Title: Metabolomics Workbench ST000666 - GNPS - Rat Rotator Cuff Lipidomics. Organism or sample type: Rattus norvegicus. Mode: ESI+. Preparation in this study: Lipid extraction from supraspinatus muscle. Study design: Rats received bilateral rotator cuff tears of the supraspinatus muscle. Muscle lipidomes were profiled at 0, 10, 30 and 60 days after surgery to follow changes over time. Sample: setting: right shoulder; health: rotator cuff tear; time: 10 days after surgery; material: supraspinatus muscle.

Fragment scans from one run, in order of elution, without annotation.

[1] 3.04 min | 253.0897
above 70% of base peak: [195.0366]
30-70%: [59.0635 116.9685]
below 10%: [134.9781 152.9888 253.0903]

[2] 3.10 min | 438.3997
above 70% of base peak: [239.1495 438.4024]
30-70%: [59.0630 421.3570]
10-30%: [169.0276 403.3489 421.2634]
below 10%: [149.0230 151.0962 177.1105 184.0726 195.0352 195.1228 195.1355 227.2010 244.1348 269.0087 337.1487 337.2420 343.1974 354.1962 385.3651 386.3113 403.2542 420.3452 421.3228]

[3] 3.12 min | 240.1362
above 70% of base peak: [240.1364]
10-30%: [85.0411 127.0894 155.0511 158.0140 195.0359 209.0110]
below 10%: [73.0327 84.0811 116.9659 140.0771 157.0953 157.1324 164.0788 170.0809 171.1533 176.0215 181.1003 195.1312 223.1200]

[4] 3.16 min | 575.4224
above 70% of base peak: [575.4238]
30-70%: [367.2834]
10-30%: [59.0629 387.3068 466.3320 499.3610 517.2618 517.3678]
below 10%: [148.8914 149.0727 195.0355 217.0244 232.9818 239.1556 250.9957 269.0070 294.3167 310.2790 312.3268 327.2936 341.2371 342.2410 381.2579 386.0971 392.2239 406.2267 431.2712 448.3166 449.3895 466.2594 466.3845 466.4149 466.4485 515.3591 516.3168 517.3170]

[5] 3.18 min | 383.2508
above 70% of base peak: [327.2906]
30-70%: [345.3028]
10-30%: [253.2534]
below 10%: [271.2637 309.2130 323.2262 327.2250 341.2381 362.3322]

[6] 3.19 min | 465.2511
above 70% of base peak: [217.0182]
10-30%: [323.2281 341.2374 405.2307 411.0495]
below 10%: [327.2909 364.2503 383.2523 391.2116 465.2536]

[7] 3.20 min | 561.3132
above 70% of base peak: [217.0180]
10-30%: [341.2372 405.2308 561.3140]
below 10%: [323.2296 364.2536 367.2854 383.2457 411.0479 465.2509 501.2773 519.2913]

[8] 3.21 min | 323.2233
above 70% of base peak: [195.0369]
10-30%: [253.0911]

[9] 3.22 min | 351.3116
above 70% of base peak: [351.3116]
30-70%: [333.2819]
10-30%: [323.2285 334.2857 341.2380]
below 10%: [59.0636 95.0900 146.8751 148.8901 149.0240 166.8983 174.1395 179.1424 195.0393 205.1597 207.1776 232.9821 249.1868 250.9927 253.0886 269.0049 291.0370 293.0053 311.0172 317.2831 326.9763 334.2598 334.3124]

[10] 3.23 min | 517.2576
above 70% of base peak: [351.3109]
30-70%: [517.2593]
10-30%: [250.9944 269.0050 333.2775 350.3070]
below 10%: [146.8734 148.8888 232.9850 277.2702 287.0165 317.2826 323.2285 334.2865 334.3130 341.2366 350.2091 351.2096 387.3073]

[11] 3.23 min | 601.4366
above 70% of base peak: [601.4403]
30-70%: [413.3230]
10-30%: [59.0634 525.3760 543.3878]
below 10%: [149.0749 269.0051 336.2910 351.3111 517.2604 541.2414 599.5457]

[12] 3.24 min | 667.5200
above 70% of base peak: [601.4404]
10-30%: [413.3229 525.3771 543.3864 667.5214]
below 10%: [309.2109 327.2225 336.2929]

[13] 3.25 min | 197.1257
above 70% of base peak: [116.9698]
30-70%: [113.0362 155.0792]
10-30%: [88.9371 117.9722 118.9725 137.9050 152.9266 155.1178 155.9800 167.0866 169.8951]
below 10%: [55.0581 97.0061 113.0697 154.9744 154.9933]

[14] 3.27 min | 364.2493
above 70% of base peak: [269.0054 334.3125]
30-70%: [311.0168 317.2854 323.2290 341.2383]
10-30%: [146.8745 148.8892 250.9925 287.0177 317.3071]
below 10%: [102.0904 149.0241 150.0267 151.0960 152.0585 161.1363 166.9021 170.1317 195.0401 232.9788 255.2574 263.1376 265.9794 293.0068 299.2700 311.0420 323.3111 328.3049 329.0295 329.2969 329.3127 334.2765 347.3114 359.2425 364.2512]

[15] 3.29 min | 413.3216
above 70% of base peak: [413.3206]
30-70%: [336.2906 353.2372]
10-30%: [149.0732 294.2791 297.2096 311.0132]
below 10%: [59.0622 72.0469 102.0376 112.9904 131.0631 135.1161 146.8735 148.8872 171.0928 195.0351 217.0186 219.0229 219.1136 232.9828 247.2440 250.9955 265.2535 269.0032 279.1974 287.0118 293.0035 295.2029 315.2256 319.2678 325.2415 326.9660 329.0274 371.0641 371.2481]

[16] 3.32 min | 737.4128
above 70% of base peak: [413.3204]
30-70%: [525.3730]
10-30%: [336.2914 543.3873]
below 10%: [195.0359 261.1302 294.2802 319.2670 445.0274 543.2755 737.4164]

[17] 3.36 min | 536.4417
above 70% of base peak: [433.2864]
30-70%: [401.3426 478.3910 536.4422]
10-30%: [375.2056 433.3648]
below 10%: [59.0631 188.1011 195.0370 203.1183 216.1353 231.1449 237.0814 239.0007 239.0883 274.9700 299.0642 317.3040 333.1582 349.1894 377.2172 401.1938 401.2655 401.3796 414.3808 416.2583 418.2588 433.2479 441.9871 442.3674 460.3775]

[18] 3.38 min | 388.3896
above 70% of base peak: [195.0362]
30-70%: [296.3337]
10-30%: [309.2822 371.0539 371.3174]
below 10%: [58.0681 91.0562 116.9672 241.1814 265.2538 329.9610 347.2965 353.3098 371.2299]

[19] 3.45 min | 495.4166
above 70% of base peak: [495.4227]
10-30%: [59.0629 409.0237 413.2680 437.3773]
below 10%: [195.0361 217.0202 259.0630 301.0719 301.1404 323.3508 374.9442 379.2577 390.9678 392.9593 392.9989 411.0146 434.9448 434.9962 435.0186 435.2440 435.3317 454.1987 477.4290 478.3556]

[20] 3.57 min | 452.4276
above 70% of base peak: [310.3126]
10-30%: [275.2753 293.2865]
below 10%: [59.0628 239.1501 268.3030 343.3058 366.2691 392.3052 411.2551 435.3597 452.4285]

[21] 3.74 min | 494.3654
above 70% of base peak: [494.3611]
10-30%: [322.3483 340.3590 476.3513 477.4159]
below 10%: [59.0625 155.0081 195.0363 285.2829 343.3262 366.9750 420.3251 433.9836 436.2493 451.3152 477.3042 477.3900]

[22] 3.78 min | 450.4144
above 70% of base peak: [401.3433]
10-30%: [347.3172 433.3885 450.4131]
below 10%: [59.0633 151.0972 329.3106 365.3205 383.3337 400.0792 401.1965]

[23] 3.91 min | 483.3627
above 70% of base peak: [483.3606]
10-30%: [59.0632]
below 10%: [177.1120 195.0360 270.2849 283.1768 284.1782 289.2589 422.3122 425.3032 441.9829 466.3838]

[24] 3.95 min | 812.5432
above 70% of base peak: [812.5495]
10-30%: [184.0735 618.1863]
below 10%: [441.9911 559.1737 616.1809 617.1838 618.0092 627.5327 794.5394]

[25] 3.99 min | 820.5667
above 70% of base peak: [184.0732 423.3278]
30-70%: [802.5319]
10-30%: [165.0910 637.4816 679.4954 761.4592]
below 10%: [191.1079 205.1223 231.1405 273.1845 299.1981 337.2784 341.2512 405.3177 637.5150 661.4899 760.5164 761.5099 784.5148 802.5961 817.9485 818.0129]

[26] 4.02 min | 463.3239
above 70% of base peak: [439.3418 445.3886 463.3203]
30-70%: [333.3170 351.3275 456.3771]
10-30%: [166.0883 204.1052 315.3057 325.3299 335.3301 361.3120 395.3557 422.2945 428.3593 456.3525]
below 10%: [151.0759 152.0803 165.0902 167.0898 175.0745 178.0930 179.0903 203.1051 217.1256 231.1406 317.3256 365.3152 377.3552 379.3255 383.3019 383.3237 383.3427 415.2764 439.2404 439.3874]

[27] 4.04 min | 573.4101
above 70% of base peak: [573.4133]
30-70%: [445.3855 463.3229 463.4014 497.4009]
10-30%: [59.0634 195.0366 315.3060 333.3120 428.3773 439.3459 497.4292]
below 10%: [184.0730 184.0852 203.1050 343.2986 351.3275 383.3349 395.3189 395.3541 415.2742 428.3073 428.3508 428.3607 437.0967 462.3885 463.2033 463.3484 480.3931 497.1852 497.2383 497.2630 497.3016 497.3214 497.4666 531.2734]

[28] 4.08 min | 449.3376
above 70% of base peak: [59.0633]
30-70%: [449.3386]
10-30%: [391.2852 436.3465]
below 10%: [149.0230 195.0362 255.0024 279.1609 419.2413 419.3875 431.0185 436.4096]

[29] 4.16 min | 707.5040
above 70% of base peak: [479.3779 707.5021]
30-70%: [419.3550]
10-30%: [461.3634]
below 10%: [59.0636 153.0548 165.0912 177.0930 181.0896 233.1544 237.1510 251.1704 265.1806 279.1947 293.2101 303.2344 307.2327 321.2502 335.2587 363.2821 391.3195 405.3097 454.9738 479.2735 479.3193 630.9964 647.3893 672.4677 689.4865]

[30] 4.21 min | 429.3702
above 70% of base peak: [371.0548]
30-70%: [195.0362 429.3723]
10-30%: [329.0081 371.3172]
below 10%: [59.0633 165.0904 184.8544 235.0681 241.1803 259.1912 268.9496 310.9979 353.0459]

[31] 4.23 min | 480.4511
above 70% of base peak: [415.2130 415.3593 480.4509]
30-70%: [59.0630 397.3464 415.2838]
10-30%: [151.0748 173.1324 187.1478 223.0683 225.0461 274.9748 286.3157 287.2731 355.0148 372.9787 379.3437 415.1897 415.2412 415.3274 415.3907 420.3449 462.4009 463.3831 463.3962]
below 10%: [153.0549 191.1793 201.1636 205.1996 292.9857 333.2822 367.2149 379.3037 414.9556 415.0548 415.2649]

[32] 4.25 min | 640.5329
above 70% of base peak: [510.4557 640.5396]
10-30%: [510.3578 623.5113]
below 10%: [341.3373 371.2342 415.2181 463.3831 480.2914 480.3983 492.3031 510.2484 510.3068 510.3852 623.4811]

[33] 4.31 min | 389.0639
above 70% of base peak: [195.0367]
10-30%: [116.9682 371.0560]
below 10%: [389.0678]

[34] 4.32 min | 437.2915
above 70% of base peak: [377.2743]
10-30%: [395.2844 413.2672]
below 10%: [59.0633 195.0361 269.0048 311.0144 371.0569 378.2793 437.2980]

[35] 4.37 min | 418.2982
above 70% of base peak: [377.2744]
30-70%: [217.0182]
10-30%: [395.2875 411.0495]
below 10%: [418.2987]

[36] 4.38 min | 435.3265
above 70% of base peak: [377.2752]
10-30%: [395.2845]
below 10%: [195.0379 217.0191 411.0463 418.2880]

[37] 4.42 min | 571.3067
above 70% of base peak: [571.3038]
10-30%: [269.0050]
below 10%: [59.0629 148.8894 195.0359 232.9834 250.9945 287.0163 371.2309 372.2363 377.0644 377.2729 413.2665 498.1548 511.2052 511.2503 513.2776 529.2262 553.4412 554.4272]

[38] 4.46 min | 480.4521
above 70% of base peak: [420.3353]
30-70%: [439.2885 443.3520 461.3650]
10-30%: [312.3260 378.3281 394.3001 396.3330 419.3540 480.4520]
below 10%: [59.0639 149.0600 177.0556 179.0699 195.0321 195.0647 217.1221 223.0647 267.0576 281.0519 299.0638 360.3110 376.2942 419.0089 425.3410 435.3466 438.3461 445.3670 445.3771 461.2687 461.2841 461.3195 463.3849]

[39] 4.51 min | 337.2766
above 70% of base peak: [303.3043]
30-70%: [337.2746]
below 10%: [55.0560 59.0608 67.0575 69.0722 107.0844 143.1591 147.1178 149.1326 163.1473 198.9597 205.2001 295.0437]

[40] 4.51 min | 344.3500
above 70% of base peak: [344.3515]
10-30%: [303.3058 337.2775]
below 10%: [253.0243 254.1536 279.0898 321.3175 327.0790 337.1598 337.2421 338.3466]
